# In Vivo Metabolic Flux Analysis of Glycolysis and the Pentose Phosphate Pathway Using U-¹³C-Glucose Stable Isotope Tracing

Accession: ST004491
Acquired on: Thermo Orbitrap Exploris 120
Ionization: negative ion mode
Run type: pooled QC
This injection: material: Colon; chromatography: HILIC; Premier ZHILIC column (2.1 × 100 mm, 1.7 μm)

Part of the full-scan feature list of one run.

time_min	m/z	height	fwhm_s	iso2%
2.34	141.0170	7.1e5	3	-
2.34	101.0244	5.8e5	3	-
2.34	191.9838	5.6e5	2	-
2.34	267.0349	4.5e5	4	-
2.34	137.0357	2.7e5	8	-
2.34	226.0124	2.6e5	6	-
2.35	194.9058	9.3e5	1	-
2.35	85.0295	6.7e5	3	-
2.35	224.0235	5.4e5	5	-
2.35	245.9837	3.2e5	4	-
2.35	142.9986	1.2e6	7	-
2.35	99.0088	8.6e5	3	-
2.35	129.0194	5.7e5	2	-
2.35	262.9865	4.1e5	4	-
2.35	251.1037	3.7e5	4	-
2.35	288.9829	2.6e5	2	-
2.36	173.0091	1.3e6	6	-
2.36	103.0401	7.5e5	2	-
2.36	117.9287	7.3e5	15	-
2.36	119.0170	3.2e5	2	-
2.36	112.9880	2.9e5	7	-
2.36	181.0506	9.3e5	3	-
2.37	194.0492	1.1e6	3	5
2.37	85.0043	5.5e5	23	-
2.37	359.0750	5.3e5	2	24
2.37	119.0170	3.7e5	2	-
2.37	189.0669	3.7e5	4	-
2.37	386.0940	3.7e5	2	-
2.37	114.9341	3.6e5	6	-
2.37	175.0877	3.5e5	5	-
2.37	94.9806	3.5e5	3	-
2.37	111.0088	3.3e5	7	-
2.37	385.0808	2.6e5	3	26
2.38	194.9058	1.4e6	4	-
2.38	226.9964	9.9e5	11	-
2.38	141.0170	8.2e5	2	-
2.38	112.0404	7.8e5	2	-
2.38	154.9474	4.5e5	6	-
2.38	228.9934	3.5e5	14	-
2.38	190.0179	1.1e6	2	-
2.38	278.0550	4.2e5	2	32
2.38	172.9579	2.7e5	5	-
2.39	132.0125	1.6e6	2	-
2.39	109.0407	7.6e5	3	-
2.39	359.0165	3.3e5	3	-
2.40	112.0404	7.4e5	2	-
2.40	345.0957	2.0e6	3	30
2.40	132.0125	1.6e6	3	6
2.40	190.0180	9.7e5	2	-
2.40	372.1147	4.5e5	3	-
2.40	442.1389	3.7e5	3	-
2.41	141.0169	8.2e5	2	-
2.41	260.8834	4.3e5	5	-
2.41	357.9264	4.2e5	4	-
2.41	149.9191	2.8e5	5	-
2.41	125.8747	2.7e5	6	-
2.41	160.9355	8.7e5	16	-
2.41	205.0717	4.1e5	6	-
2.41	248.9511	3.9e5	5	-
2.41	262.8804	2.7e5	5	-
2.41	381.9708	2.7e5	3	-
2.42	79.9573	5.4e5	4	-
2.42	167.0174	3.8e5	3	-
2.42	167.0213	2.2e6	3	4
2.42	106.9808	5.7e5	2	-
2.42	124.0074	3.4e5	4	-
2.42	168.8362	3.0e5	5	-
2.43	158.9391	1.3e6	2	-
2.43	224.9067	5.9e5	6	-
2.43	191.9838	5.0e5	5	-
2.43	170.8332	4.4e5	5	54
2.43	134.8947	4.4e5	5	-
2.43	159.9392	4.2e5	4	-
2.43	141.0169	7.2e5	4	-
2.45	99.0087	4.8e5	2	-
2.46	180.0336	7.5e5	2	-
2.46	356.0014	3.7e5	4	-
2.46	380.0460	2.6e5	4	-
2.46	158.9391	1.1e6	4	-
2.46	173.0091	6.9e5	9	-
2.46	94.9808	5.7e5	2	-
2.46	122.9758	3.5e5	4	-
2.46	223.0758	5.6e5	3	-
2.46	478.0686	4.2e5	3	-
2.47	99.0088	4.9e5	5	-
2.47	140.0102	3.9e5	2	-
2.47	273.9754	3.1e5	4	-
2.47	238.9128	2.8e5	11	-
2.47	475.1457	2.7e5	2	-
2.47	476.1434	1.5e6	2	-
2.47	114.0309	1.4e6	3	-
2.47	97.0043	1.2e6	3	-
2.47	344.0510	1.0e6	3	38
2.47	354.0761	7.3e5	3	30
2.47	345.0488	6.3e5	3	-
2.47	272.0990	4.9e5	5	-
2.47	549.1387	4.7e5	2	-
2.47	198.0243	3.0e5	2	-
2.47	246.0282	3.0e5	6	-
2.47	417.0463	2.9e5	3	-
2.47	381.0255	2.8e5	3	-
2.48	378.1206	1.1e6	3	-
2.48	265.1479	9.4e5	8	-
2.48	71.0138	8.7e5	2	-
2.48	111.0200	7.9e5	2	-
2.48	288.0766	5.1e5	5	-
2.48	247.0260	2.6e5	5	-
2.48	134.0472	2.6e5	13	-
2.49	258.9582	7.9e5	5	59
2.49	179.0213	7.8e5	3	9
2.49	158.9391	1.1e6	2	-
2.49	307.0472	8.5e5	6	-
2.49	127.9990	5.3e5	3	-
2.49	168.9893	4.0e5	8	-
2.49	100.9880	3.0e5	3	-
2.50	111.0200	8.2e5	2	-
2.50	265.0366	2.8e5	6	-
2.50	325.1075	5.5e5	3	-
2.50	212.0904	3.1e5	6	-
2.50	175.0248	3.0e5	2	-
2.51	217.0354	5.0e5	3	-
2.52	194.9058	1.0e6	6	-
2.52	226.9964	7.3e5	7	-
2.53	163.8403	2.6e5	6	-
2.54	191.9838	5.3e5	3	-
2.54	168.8362	4.8e5	3	-
2.55	158.9391	1.1e6	7	-
2.55	194.9058	1.0e6	2	-
2.55	141.0169	9.2e5	5	-
2.55	170.8332	7.0e5	4	-
2.55	159.9392	3.3e5	3	-
2.55	258.0564	3.4e5	4	-
2.55	165.8373	2.7e5	7	-
2.56	256.0594	9.9e5	4	-
2.56	191.9838	5.0e5	1	-
2.56	99.0088	4.8e5	3	-
2.56	101.0244	2.6e5	10	-
2.58	191.0197	2.4e6	4	-
2.59	85.0295	8.7e5	3	-
2.59	211.9292	2.8e5	8	-
2.59	99.0088	5.1e5	5	-
2.60	194.9058	8.1e5	3	-
2.60	172.8302	4.1e5	7	-
2.60	141.0169	9.9e5	2	-
2.60	170.8332	7.7e5	3	-
2.60	168.8363	5.0e5	3	-
2.60	134.8947	5.0e5	8	-
2.60	233.0779	4.1e5	3	-
2.60	143.0462	3.4e5	3	-
2.60	294.9934	3.8e5	4	-
2.60	269.0546	3.0e5	3	34
2.61	145.0506	3.6e5	1	-
2.61	153.9981	3.6e5	1	-
2.61	217.0030	2.5e6	19	-
2.62	191.9838	6.0e5	3	-
2.62	191.0197	2.5e6	2	-
2.62	85.0295	8.1e5	8	-
2.62	145.0507	6.3e5	2	-
2.63	153.0056	2.4e6	1	-
2.64	399.0229	3.9e5	3	-
2.64	364.0875	3.7e5	3	-
2.64	267.9431	3.0e5	3	-
2.65	79.9573	2.0e6	4	-
2.65	80.9652	9.7e5	4	-
2.65	88.0404	6.5e5	4	-
2.65	203.0866	5.0e5	6	-
2.65	268.9410	4.4e5	3	-
2.65	203.0231	3.7e5	27	-
2.65	153.0017	9.0e5	4	-
2.65	201.0880	4.4e5	2	-
2.65	152.9994	3.8e5	4	-
2.65	202.0788	9.3e5	6	-
2.65	130.0874	8.9e5	7	-
2.66	141.0170	7.5e5	2	-
2.66	168.9893	4.5e5	14	-
2.67	112.0517	3.4e5	44	-
2.67	160.0614	2.9e5	1	-
2.68	258.0750	1.4e6	6	42
2.68	142.9986	3.7e5	2	-
2.68	175.0247	5.3e5	1	-
2.68	119.0350	3.4e5	5	-
2.68	220.0826	2.8e5	3	-
2.68	371.1493	2.7e5	2	-
2.69	244.9740	3.0e5	4	-
2.69	106.9809	1.6e6	2	-
2.69	141.0169	6.8e5	1	-
2.69	99.0087	4.9e5	3	-
2.70	272.1252	4.4e5	3	-
2.70	290.0555	3.9e5	5	-
2.70	243.9761	2.7e5	4	50
2.70	258.0564	2.7e5	5	-
2.70	148.0438	2.2e6	4	-
2.70	325.0036	6.5e5	5	-
2.70	173.0091	5.8e5	2	-
2.70	426.0510	5.1e5	3	-
2.70	337.0214	4.4e5	5	-
2.70	389.9890	3.7e5	3	-
2.70	414.0334	3.7e5	3	-
2.70	402.0066	3.5e5	3	-
2.71	252.0184	2.8e5	5	-
2.71	263.9846	2.5e5	5	-
2.71	175.0248	1.5e6	3	-
2.71	141.0169	9.1e5	1	-
2.71	276.9147	5.7e5	4	62
2.71	345.0957	5.2e5	3	40
2.71	85.0043	4.6e5	14	-
2.71	205.0717	3.9e5	3	-
2.71	159.9392	3.0e5	5	-
2.72	158.9391	1.0e6	3	-
2.72	226.9964	9.0e5	5	31
2.72	173.0091	6.7e5	2	-
2.72	99.0088	6.3e5	4	-
2.72	265.1479	5.2e5	7	9
2.72	134.8947	5.1e5	9	-
2.72	191.9838	5.0e5	2	-
2.72	296.0082	3.4e5	5	-
2.72	202.0263	3.3e5	28	-
2.72	101.0244	3.2e5	4	-
2.72	122.9758	2.7e5	4	-
2.72	256.0593	6.9e5	6	-
2.72	306.0330	3.4e5	5	-
2.73	230.0468	3.4e5	5	-
2.73	160.9355	5.5e5	5	-
2.73	168.8362	4.5e5	2	-
2.74	191.9838	5.0e5	2	-
2.74	151.0612	1.4e6	4	-
2.74	269.0667	4.5e5	3	-
2.75	170.8332	9.1e5	4	49
2.75	194.9058	8.4e5	3	-
2.75	173.0091	5.2e5	1	-
2.75	78.9188	3.1e5	1	-
2.75	122.9758	2.7e5	2	-
2.75	168.8363	5.5e5	2	-
2.75	117.9287	4.2e5	6	-
2.76	103.0400	5.2e5	1	-
2.76	80.9168	1.1e6	1	-
2.76	158.9391	9.7e5	3	-
2.77	188.0448	3.3e5	1	-
2.78	249.0788	6.7e5	2	-
2.78	214.7832	5.4e5	3	-
2.78	201.0381	2.2e6	1	-
2.78	216.7807	4.6e5	3	-
2.78	260.7305	3.5e5	2	-
2.78	212.7857	2.9e5	3	-
2.79	80.9168	2.0e6	2	-
2.79	347.9872	3.5e5	5	-
2.79	209.7874	3.5e5	2	-
2.79	272.9439	3.3e5	2	-
2.79	258.7329	2.9e5	2	-
2.79	180.8421	2.9e5	2	-
2.79	78.9189	1.9e6	2	-
2.79	270.9459	3.6e5	2	-
2.79	178.8441	3.2e5	2	-
2.79	87.0088	2.0e6	1	19
2.79	291.0572	1.4e6	4	16
2.79	174.9547	3.3e5	4	-
2.79	471.9565	2.6e5	3	-
2.80	234.9758	2.1e6	2	-
2.80	71.0138	1.9e6	3	-
2.80	318.0287	1.4e6	2	-
2.80	293.0335	7.2e5	2	-
2.80	233.9580	6.0e5	4	-
2.80	181.9186	3.6e5	5	-
2.80	222.0119	3.5e5	3	-
2.80	115.0207	1.3e6	4	-
2.80	307.0348	1.1e6	4	-
2.80	277.0242	8.0e5	5	-
2.80	190.0520	7.7e5	2	-
2.80	222.0157	6.8e5	2	-
2.80	173.9626	5.1e5	4	-
2.80	316.1210	4.8e5	2	-
2.80	330.1171	4.5e5	2	-
2.80	165.8373	3.9e5	5	-
2.80	146.0823	3.8e5	2	-
2.80	115.9207	2.9e5	3	-
2.81	202.0788	2.3e6	3	-
2.81	203.0866	1.1e6	3	-
2.81	200.0612	7.0e5	4	-
2.81	189.0462	6.7e5	3	-
2.81	201.0710	6.5e5	3	-
2.81	130.0510	5.3e5	2	-
2.81	326.0054	4.5e5	4	-
2.81	163.8403	3.9e5	5	-
2.81	232.9601	3.5e5	2	-
2.81	111.0200	2.6e5	21	-
2.82	87.0088	1.7e6	2	-
2.82	243.9680	8.7e5	4	-
2.82	100.9336	6.7e5	4	-
2.82	202.0610	3.2e5	3	-
2.82	438.0064	3.1e5	3	-
2.82	261.0466	5.9e5	6	-
2.82	217.0120	5.8e5	5	-
2.82	236.9769	4.0e5	35	-
2.82	142.9986	3.9e5	2	-
2.82	381.9249	2.7e5	6	-
2.83	129.0194	1.0e6	4	-
2.83	270.9755	5.2e5	3	-
2.83	187.0493	4.7e5	1	-
2.83	345.0958	3.5e5	2	-
2.84	256.0593	6.3e5	2	30
2.84	226.9964	5.6e5	2	-
2.84	385.1350	2.6e5	2	-
2.85	142.9986	1.1e6	2	-
2.85	129.0194	1.2e6	2	-
2.85	173.0092	9.7e5	4	-
2.85	205.9631	8.2e5	14	-
2.85	171.0149	5.7e5	6	-
2.85	171.9469	5.2e5	4	-
2.85	141.0170	5.0e5	1	-
2.85	171.0275	2.9e5	14	-
2.86	247.0459	9.7e5	2	-
2.86	310.1144	5.9e5	4	-
2.86	247.0136	5.0e5	11	-
2.86	204.9652	4.1e5	5	41
2.86	191.9838	3.8e5	3	-
2.86	698.3716	2.6e5	3	-
2.87	124.9914	2.3e6	1	-
2.87	179.0561	5.3e5	2	-
2.87	186.0456	5.6e5	1	-
2.87	168.9893	3.8e5	1	-
2.87	91.0311	2.8e5	3	-
2.88	223.0395	7.9e5	3	4
2.88	119.0350	3.5e5	5	-
2.88	113.0720	3.4e5	1	-
2.88	668.3612	3.0e5	3	12
2.89	312.1301	1.1e6	2	5
2.89	399.1508	9.1e5	3	5
2.89	168.9894	3.8e5	12	-
2.89	269.0878	3.5e5	3	-
2.89	179.0561	7.9e5	3	-
2.90	157.0619	6.8e5	2	-
2.90	113.0721	4.6e5	1	-
2.90	184.0728	3.8e5	2	-
2.90	74.0247	2.8e5	2	-
2.90	241.0466	3.8e5	3	-
2.90	73.0295	3.5e5	3	-
2.91	258.0750	1.1e6	2	32
2.91	345.0957	4.6e5	2	31
2.91	209.0667	4.2e5	4	-
2.91	101.0244	4.0e5	4	-
2.92	217.0030	2.1e6	7	-
2.92	129.0194	1.1e6	4	-
2.92	173.0091	7.7e5	4	-
2.92	215.0328	5.7e5	5	-
2.92	85.0295	2.7e5	6	-
2.92	158.9391	8.2e5	1	-
2.92	191.9838	5.1e5	4	-
2.92	256.0594	4.5e5	3	-
2.92	245.0434	3.1e5	2	-
2.93	309.1127	1.1e6	3	-
2.93	282.0290	6.4e5	2	-
2.94	73.0295	2.0e6	2	-
2.94	170.8332	1.2e6	1	-
2.94	402.1173	1.0e6	3	32
2.94	429.1363	5.6e5	3	5
2.94	194.9058	8.2e5	1	-
2.95	172.8302	6.6e5	6	-
2.95	191.9838	5.0e5	2	-
2.95	173.0091	4.9e5	2	-
2.95	174.8291	2.8e5	6	-
2.96	217.0030	2.2e6	1	-
2.96	194.9058	9.9e5	1	-
2.96	117.9287	4.6e5	18	-
2.96	85.0043	4.6e5	12	-
2.98	103.0401	5.4e5	3	-
2.98	168.8363	9.2e5	6	-
2.98	163.8403	5.3e5	5	-
2.98	170.8332	1.3e6	4	15
2.98	194.9058	1.1e6	3	-
2.98	158.9391	9.9e5	5	-
2.98	191.9838	5.3e5	2	-
2.98	160.9355	3.1e5	18	-
2.98	116.0353	2.6e5	4	-
2.99	160.0615	5.3e5	2	-
2.99	165.8374	5.1e5	6	-
2.99	203.0231	4.2e5	14	-
3.00	182.0129	4.2e5	2	-
3.00	116.0717	3.9e5	1	-
3.01	217.0030	2.3e6	3	-
3.01	268.8555	3.3e5	2	-
3.02	141.0170	1.1e6	10	-
3.02	191.9838	4.9e5	2	-
3.02	199.0376	2.8e5	1	-
3.03	199.0377	4.1e5	2	-
3.03	173.0091	5.4e5	4	-
3.03	128.0717	3.0e5	3	-
3.03	256.9426	2.8e5	3	-
3.04	158.9391	8.9e5	5	-
3.04	265.1479	8.3e5	8	5
3.04	198.0747	4.6e5	2	-
3.04	233.0104	4.4e5	4	-
3.05	293.0316	1.3e6	4	-
3.05	99.0088	4.6e5	4	-
3.05	263.0209	3.6e5	4	-
3.05	350.0893	2.2e6	3	-
3.05	244.9426	2.0e6	4	59
3.05	326.0450	1.3e6	3	29
3.05	119.0350	4.9e5	6	-
3.05	251.0209	4.2e5	5	-
3.05	407.1471	3.4e5	2	-
